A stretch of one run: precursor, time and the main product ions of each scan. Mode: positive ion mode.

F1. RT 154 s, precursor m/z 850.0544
<peaks>
807.9957 / 100
850.0467 / 72
563.9637 / 14
809.0157 / 13
299.9266 / 13
320.9241 / 10
225.9312 / 8
551.6816 / 8
668.9578 / 8
342.9498 / 8
341.1649 / 8
583.9795 / 7
616.8319 / 7
675.9702 / 7
451.9729 / 7
617.8063 / 7
675.7687 / 7
227.0994 / 7
306.8509 / 7
349.9599 / 7
424.9267 / 7
431.9357 / 7
</peaks>

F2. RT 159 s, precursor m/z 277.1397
<peaks>
217.1074 / 100
218.1096 / 47
173.0804 / 36
155.0652 / 13
217.1726 / 10
243.0174 / 8
117.0920 / 7
111.0432 / 7
242.1871 / 7
113.0506 / 6
219.2162 / 5
219.8817 / 5
126.9564 / 5
174.0766 / 5
199.0879 / 5
109.0648 / 4
217.7939 / 3
234.9587 / 3
249.0454 / 2
</peaks>

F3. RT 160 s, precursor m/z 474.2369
<peaks>
474.2322 / 100
260.1134 / 66
203.0569 / 27
159.0668 / 17
213.1493 / 14
229.0469 / 13
287.1267 / 11
202.1077 / 10
216.1363 / 9
336.1898 / 8
452.9327 / 8
310.1341 / 7
278.9162 / 7
373.0269 / 4
370.8725 / 3
356.9513 / 3
</peaks>

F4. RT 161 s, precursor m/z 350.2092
<peaks>
350.2042 / 100
216.1199 / 99
202.1148 / 75
250.1472 / 60
159.0643 / 58
133.1068 / 40
263.1715 / 35
289.1670 / 26
206.0804 / 25
324.2251 / 24
250.1749 / 24
227.9510 / 23
203.1024 / 22
140.1466 / 19
123.1198 / 18
333.1967 / 18
269.9196 / 11
335.3796 / 5
</peaks>

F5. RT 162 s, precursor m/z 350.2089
<peaks>
350.2089 / 100
202.1077 / 76
123.1169 / 35
243.1425 / 33
102.0923 / 24
169.9057 / 22
250.1483 / 21
284.1953 / 20
162.0767 / 19
251.1372 / 18
146.0483 / 17
132.0977 / 16
186.1126 / 16
124.1138 / 14
99.0489 / 14
329.2006 / 13
324.2198 / 13
145.0516 / 12
302.1365 / 12
157.1050 / 11
216.1185 / 11
300.6882 / 11
</peaks>

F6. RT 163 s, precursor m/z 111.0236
<peaks>
98.9642 / 100
91.1137 / 52
80.1086 / 26
100.9610 / 21
</peaks>

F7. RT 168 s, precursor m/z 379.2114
<peaks>
379.2119 / 100
143.0956 / 25
260.1120 / 24
159.0412 / 22
142.9389 / 21
164.9205 / 19
123.1203 / 19
202.1118 / 19
298.2013 / 18
377.1298 / 14
109.1017 / 14
274.1253 / 13
250.1582 / 12
159.1221 / 11
216.1200 / 10
156.0972 / 10
115.0767 / 9
284.1857 / 9
343.2003 / 8
285.1859 / 8
242.1437 / 7
377.2228 / 7
</peaks>

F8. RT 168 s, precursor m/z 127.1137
<peaks>
126.1144 / 100
127.0804 / 56
126.0576 / 31
</peaks>

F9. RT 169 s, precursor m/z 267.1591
<peaks>
220.1360 / 100
249.1458 / 29
129.0223 / 21
</peaks>

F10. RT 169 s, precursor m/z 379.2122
<peaks>
379.2112 / 100
272.1476 / 64
262.8877 / 51
268.1697 / 24
260.1099 / 20
216.1262 / 18
202.0795 / 15
229.1457 / 15
98.9794 / 15
202.1036 / 14
220.0812 / 14
142.9380 / 14
221.0854 / 13
203.0612 / 12
123.1206 / 12
246.0620 / 12
261.1095 / 12
377.1351 / 12
312.6821 / 11
212.0848 / 7
362.1708 / 5
</peaks>

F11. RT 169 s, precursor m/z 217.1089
<peaks>
217.1071 / 100
173.0783 / 24
157.0857 / 15
156.0713 / 15
</peaks>

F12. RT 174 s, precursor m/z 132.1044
<peaks>
132.1046 / 100
86.0981 / 93
111.0198 / 25
</peaks>

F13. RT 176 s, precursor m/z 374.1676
<peaks>
116.0713 / 100
84.0720 / 20
231.1097 / 20
232.1075 / 20
123.0856 / 20
285.1786 / 16
223.1463 / 16
254.0342 / 15
187.0959 / 13
197.9073 / 13
239.0816 / 8
204.1203 / 8
</peaks>

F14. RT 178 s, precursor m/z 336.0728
<peaks>
336.0714 / 100
254.0957 / 38
256.9777 / 5
151.0973 / 5
281.1714 / 5
106.0256 / 5
226.9109 / 5
177.0135 / 4
123.1146 / 4
311.8947 / 4
334.0285 / 3
258.1406 / 3
255.0948 / 3
228.1228 / 2
315.0964 / 2
256.1013 / 1
</peaks>

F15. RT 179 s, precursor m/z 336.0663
<peaks>
336.0690 / 100
254.0989 / 40
165.1084 / 23
255.1053 / 19
257.1012 / 19
287.0179 / 16
93.0696 / 15
242.1595 / 13
261.0364 / 13
277.2564 / 11
246.1996 / 3
</peaks>

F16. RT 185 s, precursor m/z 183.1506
<peaks>
156.1380 / 100
141.9603 / 25
159.9722 / 24
179.9787 / 19
155.1132 / 16
126.1122 / 16
160.9337 / 14
156.8470 / 13
156.0890 / 12
157.1467 / 12
161.9683 / 10
105.0669 / 9
164.0769 / 9
126.0675 / 9
119.0882 / 8
124.0849 / 8
156.9968 / 7
116.9380 / 7
142.0382 / 1
</peaks>

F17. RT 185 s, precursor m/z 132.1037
<peaks>
132.1006 / 100
86.0993 / 55
100.0147 / 22
112.0179 / 20
101.9626 / 7
</peaks>

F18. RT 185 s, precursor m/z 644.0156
<peaks>
644.0117 / 100
613.5306 / 48
247.9926 / 33
240.1384 / 28
391.8678 / 26
608.3441 / 22
420.8051 / 21
603.8041 / 18
408.8836 / 17
473.3405 / 16
428.9799 / 15
335.8034 / 13
339.3808 / 8
504.8623 / 7
</peaks>

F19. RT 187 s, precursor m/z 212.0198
<peaks>
179.9950 / 100
198.0081 / 96
212.0233 / 69
199.0041 / 49
200.0114 / 48
125.0747 / 40
100.0732 / 36
131.9223 / 35
136.9237 / 35
195.1426 / 28
</peaks>

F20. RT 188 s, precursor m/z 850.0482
<peaks>
808.0005 / 100
675.9918 / 13
232.9311 / 12
809.0024 / 12
621.7642 / 11
812.5155 / 11
289.9562 / 10
359.9478 / 8
411.9372 / 8
559.7736 / 8
794.7874 / 8
388.9772 / 8
616.7068 / 7
808.6053 / 7
209.1411 / 7
593.2717 / 6
268.9187 / 6
197.1062 / 6
563.9760 / 6
619.7988 / 6
674.4700 / 5
155.9844 / 5
</peaks>

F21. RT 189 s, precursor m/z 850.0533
<peaks>
808.0060 / 100
850.0601 / 53
809.0041 / 51
748.1658 / 21
286.0121 / 17
812.5659 / 15
809.7877 / 15
676.9597 / 14
391.7537 / 14
148.0929 / 13
675.9692 / 12
830.2440 / 12
569.8816 / 12
808.0727 / 12
348.9764 / 11
584.8963 / 11
245.9389 / 10
743.4265 / 10
848.4315 / 10
828.8438 / 10
543.9581 / 10
652.2928 / 10
</peaks>

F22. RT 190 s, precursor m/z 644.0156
<peaks>
644.0169 / 100
131.9414 / 38
639.6339 / 36
350.8433 / 33
231.9955 / 31
295.1512 / 29
486.8242 / 24
197.1341 / 22
641.5087 / 21
441.7402 / 20
434.2983 / 19
309.8998 / 17
511.5300 / 16
350.9399 / 14
434.0737 / 14
213.1197 / 9
</peaks>

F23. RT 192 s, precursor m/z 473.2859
<peaks>
473.2859 / 100
426.1178 / 17
102.0930 / 17
203.1750 / 12
344.2328 / 11
239.0830 / 8
335.8888 / 7
427.2868 / 7
339.1681 / 7
467.7609 / 6
268.9462 / 5
468.8354 / 3
238.2106 / 2
</peaks>

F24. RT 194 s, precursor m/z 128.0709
<peaks>
128.0718 / 100
90.8277 / 14
</peaks>

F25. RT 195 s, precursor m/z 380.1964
<peaks>
173.0805 / 100
345.1534 / 69
235.1177 / 53
217.1055 / 38
155.0714 / 15
363.1577 / 14
218.1091 / 11
101.0241 / 9
243.8664 / 8
171.0984 / 8
132.0948 / 7
327.1371 / 7
174.0852 / 6
240.0793 / 6
236.1113 / 6
236.1379 / 6
327.0960 / 5
361.1931 / 5
211.1228 / 4
346.1192 / 4
349.1886 / 3
298.0266 / 3
</peaks>

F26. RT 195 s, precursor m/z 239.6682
<peaks>
207.0571 / 100
139.1335 / 98
118.0864 / 73
145.0965 / 69
203.1571 / 59
150.9743 / 40
</peaks>

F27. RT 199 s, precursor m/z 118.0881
<peaks>
118.0846 / 100
90.0639 / 17
</peaks>

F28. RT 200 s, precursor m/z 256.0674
<peaks>
224.0371 / 100
196.0406 / 23
140.0695 / 23
234.9001 / 20
141.0143 / 20
226.0461 / 19
236.9408 / 19
111.1109 / 16
171.1586 / 16
135.1238 / 15
155.0998 / 15
117.9604 / 14
154.0118 / 13
225.0394 / 9
136.0250 / 8
231.9468 / 8
173.0164 / 6
225.0618 / 6
</peaks>

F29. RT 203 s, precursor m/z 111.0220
<peaks>
99.0163 / 100
79.0211 / 100
88.0221 / 82
97.0102 / 43
78.0000 / 35
98.9613 / 35
91.9899 / 27
108.0997 / 19
91.0595 / 11
87.0049 / 10
</peaks>

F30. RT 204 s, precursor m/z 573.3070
<peaks>
573.3014 / 100
433.9134 / 31
374.2325 / 27
322.8991 / 25
430.9794 / 22
558.8312 / 21
187.1035 / 21
281.9738 / 18
241.1380 / 16
411.2586 / 16
357.2022 / 16
183.0788 / 16
298.1429 / 15
452.1593 / 15
202.1023 / 14
373.1924 / 14
402.1893 / 14
262.8733 / 13
518.7969 / 12
481.9107 / 11
267.8219 / 9
344.0061 / 8
</peaks>

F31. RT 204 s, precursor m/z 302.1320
<peaks>
257.0718 / 100
302.1302 / 58
258.0802 / 17
193.1011 / 8
201.0446 / 6
178.0775 / 4
132.1007 / 4
198.1335 / 4
211.0960 / 4
183.0424 / 4
100.0739 / 3
173.0450 / 3
224.0813 / 3
125.0131 / 3
220.0546 / 3
265.1707 / 3
124.1110 / 2
300.2131 / 2
217.9597 / 2
99.1156 / 2
151.1087 / 2
285.1999 / 2
</peaks>

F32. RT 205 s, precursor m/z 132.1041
<peaks>
132.1042 / 100
86.0978 / 59
111.0184 / 14
114.0589 / 11
115.9642 / 7
</peaks>

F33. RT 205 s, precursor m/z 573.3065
<peaks>
573.3036 / 100
202.1088 / 71
203.1069 / 39
321.1566 / 14
188.1402 / 14
464.7580 / 12
419.7329 / 11
339.1351 / 11
352.8058 / 10
464.9522 / 10
99.0438 / 10
537.9810 / 10
187.1068 / 10
285.1834 / 9
454.9958 / 9
178.1371 / 9
227.1789 / 8
412.8458 / 6
203.1614 / 4
</peaks>

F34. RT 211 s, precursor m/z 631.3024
<peaks>
631.3113 / 100
260.1130 / 55
491.2758 / 27
629.6637 / 25
434.0788 / 23
353.9158 / 21
419.1624 / 20
220.0843 / 19
433.9355 / 19
153.0479 / 18
213.0845 / 18
506.9438 / 17
164.9191 / 16
547.3006 / 13
348.7080 / 13
426.6847 / 12
318.9643 / 8
616.3926 / 5
</peaks>

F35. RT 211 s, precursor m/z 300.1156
<peaks>
183.0408 / 100
219.0503 / 62
255.0625 / 54
117.9583 / 51
258.2461 / 50
259.2546 / 45
282.0319 / 44
284.2511 / 42
185.0442 / 41
239.2266 / 41
168.1503 / 36
192.0864 / 36
267.1582 / 36
133.1036 / 32
204.1112 / 26
283.1119 / 24
172.9557 / 11
</peaks>

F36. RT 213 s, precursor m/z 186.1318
<peaks>
163.1159 / 100
186.1298 / 52
161.9702 / 46
143.9554 / 39
127.0947 / 29
163.9632 / 28
116.9598 / 24
181.9499 / 22
145.1026 / 20
114.9551 / 20
165.0305 / 19
121.1061 / 18
145.9552 / 16
113.0611 / 14
181.1227 / 14
146.9607 / 14
132.9501 / 12
96.0512 / 12
140.9511 / 11
81.0005 / 11
128.9747 / 11
142.0013 / 11
</peaks>

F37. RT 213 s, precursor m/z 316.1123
<peaks>
316.1111 / 100
243.0542 / 42
271.0531 / 27
219.0577 / 13
182.0518 / 12
115.0755 / 12
203.0589 / 12
243.0853 / 12
297.1719 / 12
185.1404 / 11
145.1019 / 11
193.8785 / 11
302.0998 / 11
183.0961 / 9
244.0570 / 9
285.1843 / 9
183.0359 / 9
149.0617 / 9
185.9958 / 9
195.9597 / 9
215.1497 / 9
201.0427 / 7
</peaks>

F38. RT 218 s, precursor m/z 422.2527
<peaks>
363.2154 / 100
364.2162 / 21
327.1922 / 12
97.0664 / 7
400.0224 / 7
256.8733 / 6
190.1315 / 6
303.1964 / 6
346.2061 / 6
237.1632 / 5
227.1460 / 5
365.2292 / 5
357.0856 / 5
279.1775 / 5
103.0366 / 4
225.1653 / 4
183.1102 / 4
265.1178 / 4
285.1815 / 4
299.1514 / 3
354.1567 / 3
201.1247 / 3
</peaks>

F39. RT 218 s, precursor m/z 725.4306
<peaks>
363.2195 / 100
364.2202 / 57
229.1337 / 14
723.8763 / 14
187.0817 / 10
657.8594 / 10
346.1949 / 9
225.1288 / 8
622.0162 / 8
281.1881 / 7
268.1878 / 7
249.1668 / 7
245.0232 / 7
299.2064 / 7
414.2202 / 7
513.2872 / 6
361.2581 / 6
369.2530 / 6
674.8288 / 6
210.1316 / 6
344.1977 / 6
522.0782 / 6
</peaks>

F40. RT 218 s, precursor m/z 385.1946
<peaks>
385.1969 / 100
216.1302 / 25
352.1871 / 17
205.9415 / 15
278.8868 / 14
212.1582 / 13
278.8395 / 10
269.1576 / 10
313.1124 / 5
</peaks>

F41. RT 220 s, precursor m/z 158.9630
<peaks>
135.9450 / 100
128.9527 / 36
146.9599 / 35
153.9635 / 20
149.0100 / 17
143.0738 / 16
88.9675 / 13
</peaks>

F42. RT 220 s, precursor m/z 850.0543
<peaks>
808.0016 / 100
844.1451 / 24
809.0140 / 24
850.0484 / 23
838.2145 / 17
827.4981 / 16
655.9854 / 15
824.4265 / 14
848.2652 / 14
236.9575 / 14
225.1676 / 13
221.1815 / 12
497.2334 / 12
675.9907 / 11
706.8276 / 11
319.1571 / 11
807.9473 / 11
500.7778 / 11
243.1401 / 10
245.1253 / 10
635.0859 / 10
321.9246 / 10
</peaks>

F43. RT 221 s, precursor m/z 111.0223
<peaks>
109.0213 / 100
100.0139 / 91
97.9449 / 59
</peaks>

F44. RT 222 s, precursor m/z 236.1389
<peaks>
236.1408 / 100
142.1238 / 31
219.1464 / 27
195.1236 / 26
169.9477 / 25
157.9950 / 24
231.9481 / 12
140.8997 / 12
115.9659 / 11
228.9739 / 4
</peaks>

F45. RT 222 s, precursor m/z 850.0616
<peaks>
807.9878 / 100
809.0046 / 16
830.4139 / 16
379.0269 / 12
675.9807 / 12
700.0345 / 12
609.3103 / 11
288.0079 / 11
594.6933 / 11
337.9577 / 10
543.5975 / 10
355.0531 / 10
515.2566 / 10
808.0889 / 9
339.9357 / 9
563.3079 / 8
825.6483 / 8
658.7976 / 8
276.1794 / 8
526.8323 / 8
473.2880 / 8
215.1354 / 8
</peaks>

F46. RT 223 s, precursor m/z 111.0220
<peaks>
89.0040 / 100
88.0241 / 91
97.0128 / 74
109.0203 / 69
78.9969 / 68
91.0310 / 63
78.0002 / 47
88.0932 / 25
91.0935 / 18
90.0616 / 11
</peaks>

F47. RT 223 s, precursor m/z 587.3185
<peaks>
587.3212 / 100
216.1256 / 68
478.3899 / 28
373.2017 / 24
134.0586 / 23
451.2860 / 22
125.0303 / 17
545.9180 / 16
328.2019 / 15
356.8882 / 14
190.9349 / 14
255.1634 / 14
378.8885 / 14
239.0856 / 14
327.2009 / 14
482.9484 / 13
352.2025 / 12
295.2396 / 10
566.7574 / 10
448.2643 / 9
149.9393 / 8
468.9733 / 8
</peaks>

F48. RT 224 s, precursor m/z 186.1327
<peaks>
163.1157 / 100
179.9814 / 63
186.1330 / 56
161.9683 / 55
181.9789 / 41
181.1198 / 26
92.9482 / 24
132.9692 / 24
145.9575 / 24
157.9657 / 22
164.1210 / 21
181.9591 / 20
144.9567 / 20
75.0249 / 19
81.0726 / 18
143.9549 / 17
164.9670 / 16
99.9693 / 16
141.1272 / 15
145.1143 / 14
146.1143 / 13
145.9315 / 11
</peaks>

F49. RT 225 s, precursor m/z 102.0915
<peaks>
88.0254 / 100
90.5280 / 31
102.0947 / 22
79.0169 / 15
</peaks>

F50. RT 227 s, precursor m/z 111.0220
<peaks>
88.0263 / 100
99.0175 / 49
100.0189 / 45
91.0287 / 37
88.0084 / 20
</peaks>

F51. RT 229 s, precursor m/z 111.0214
<peaks>
108.5174 / 100
99.5117 / 55
109.5140 / 31
98.5112 / 21
97.0111 / 20
100.5107 / 15
101.5690 / 12
98.3805 / 7
101.6358 / 5
</peaks>

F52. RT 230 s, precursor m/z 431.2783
<peaks>
325.2092 / 100
220.1703 / 72
369.2375 / 42
107.0702 / 33
391.0223 / 32
202.1102 / 32
379.8980 / 31
431.2782 / 30
307.2037 / 22
248.0173 / 20
355.0648 / 20
299.0459 / 15
291.9592 / 9
409.4040 / 4
</peaks>

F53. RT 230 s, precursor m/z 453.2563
<peaks>
453.2571 / 100
377.9543 / 11
235.0594 / 10
332.8204 / 9
133.0656 / 9
403.8458 / 8
295.8567 / 8
381.9073 / 7
273.0893 / 7
318.8233 / 5
434.9718 / 5
412.4860 / 3
288.9545 / 2
369.7233 / 1
421.8042 / 1
</peaks>

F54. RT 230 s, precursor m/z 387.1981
<peaks>
251.0699 / 100
216.0405 / 37
252.0763 / 21
234.0424 / 19
137.1326 / 17
387.1996 / 15
134.0712 / 14
306.8416 / 11
132.1079 / 10
149.0945 / 10
385.2246 / 9
146.0073 / 9
138.1337 / 8
81.0699 / 8
235.0324 / 8
218.0410 / 7
227.1242 / 7
337.2140 / 7
355.9501 / 7
253.0725 / 7
144.0068 / 7
262.0200 / 6
</peaks>

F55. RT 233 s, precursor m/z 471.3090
<peaks>
471.3060 / 100
371.2289 / 58
184.1686 / 33
412.0440 / 29
285.1886 / 26
308.9404 / 26
416.7265 / 26
174.9891 / 25
377.0278 / 24
172.1181 / 23
324.2076 / 22
455.2510 / 22
118.0851 / 22
358.9149 / 22
453.7863 / 21
102.0936 / 20
465.1904 / 19
313.9965 / 19
355.0868 / 18
446.7537 / 18
176.0594 / 17
310.8492 / 17
</peaks>

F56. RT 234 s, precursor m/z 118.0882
<peaks>
118.0857 / 100
99.0478 / 25
</peaks>

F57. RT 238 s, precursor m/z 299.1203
<peaks>
299.1224 / 100
201.0473 / 54
219.0512 / 19
190.1189 / 9
204.0745 / 7
238.9836 / 6
223.0210 / 5
112.0750 / 4
233.9039 / 4
131.1091 / 4
175.1148 / 4
165.0964 / 4
281.1845 / 4
281.2354 / 4
155.1141 / 3
290.2089 / 3
220.0536 / 3
234.9368 / 3
179.1160 / 2
221.0778 / 2
201.1301 / 1
</peaks>

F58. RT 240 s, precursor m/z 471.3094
<peaks>
471.3072 / 100
102.0922 / 45
239.0880 / 22
330.8640 / 21
399.3278 / 20
345.8689 / 20
143.9804 / 17
253.9671 / 17
410.1146 / 17
184.1752 / 17
455.2586 / 16
123.1164 / 14
370.2440 / 10
454.0668 / 7
246.1294 / 6
320.9935 / 6
383.8260 / 4
171.1751 / 4
</peaks>

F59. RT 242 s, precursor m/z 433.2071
<peaks>
155.0678 / 100
202.1043 / 64
250.1428 / 56
319.0352 / 55
193.1182 / 50
120.0852 / 49
194.9435 / 44
216.1251 / 44
192.0268 / 42
173.0816 / 40
327.7035 / 37
209.9437 / 36
411.0737 / 35
416.0437 / 31
313.8510 / 28
329.7988 / 28
353.7891 / 26
394.0533 / 23
337.1212 / 23
391.6942 / 17
261.1386 / 16
331.2164 / 12
</peaks>

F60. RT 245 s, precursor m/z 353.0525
<peaks>
353.0523 / 100
271.0735 / 35
255.0873 / 16
137.1322 / 10
205.9133 / 10
274.0911 / 10
237.1153 / 9
138.1329 / 8
285.9324 / 8
332.0042 / 8
333.2023 / 7
173.1107 / 6
195.1061 / 6
314.8710 / 5
216.8988 / 5
261.1097 / 5
330.8214 / 4
351.1866 / 4
273.9561 / 4
148.8400 / 2
</peaks>

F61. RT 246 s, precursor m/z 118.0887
<peaks>
118.0879 / 100
76.9380 / 18
100.9302 / 5
</peaks>

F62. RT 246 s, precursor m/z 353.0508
<peaks>
353.0489 / 100
271.0681 / 26
330.8608 / 21
232.8744 / 17
254.9320 / 16
215.8920 / 16
272.0769 / 15
137.1229 / 15
280.0601 / 15
224.8288 / 13
232.9090 / 13
236.0612 / 13
229.9239 / 12
330.8152 / 11
203.9593 / 11
333.1269 / 11
346.8863 / 8
</peaks>

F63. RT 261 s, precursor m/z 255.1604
<peaks>
195.1363 / 100
255.1600 / 36
196.1452 / 16
151.1134 / 12
137.0987 / 12
251.9112 / 10
184.9510 / 10
139.0794 / 9
195.1101 / 9
213.9208 / 9
151.1423 / 8
223.8379 / 8
150.1368 / 8
143.1058 / 7
105.0691 / 6
219.1801 / 6
233.8961 / 5
233.9471 / 5
192.9054 / 3
199.9738 / 3
</peaks>

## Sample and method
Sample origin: Homo sapiens
Instrument: maXis
Preparation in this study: Extraction followed a lab SOP for saliva extraction; LC-MS/MS on a maXis instrument.
Study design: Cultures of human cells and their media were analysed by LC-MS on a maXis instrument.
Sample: material: cell culture; method: maXis
Data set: Human cell cultures
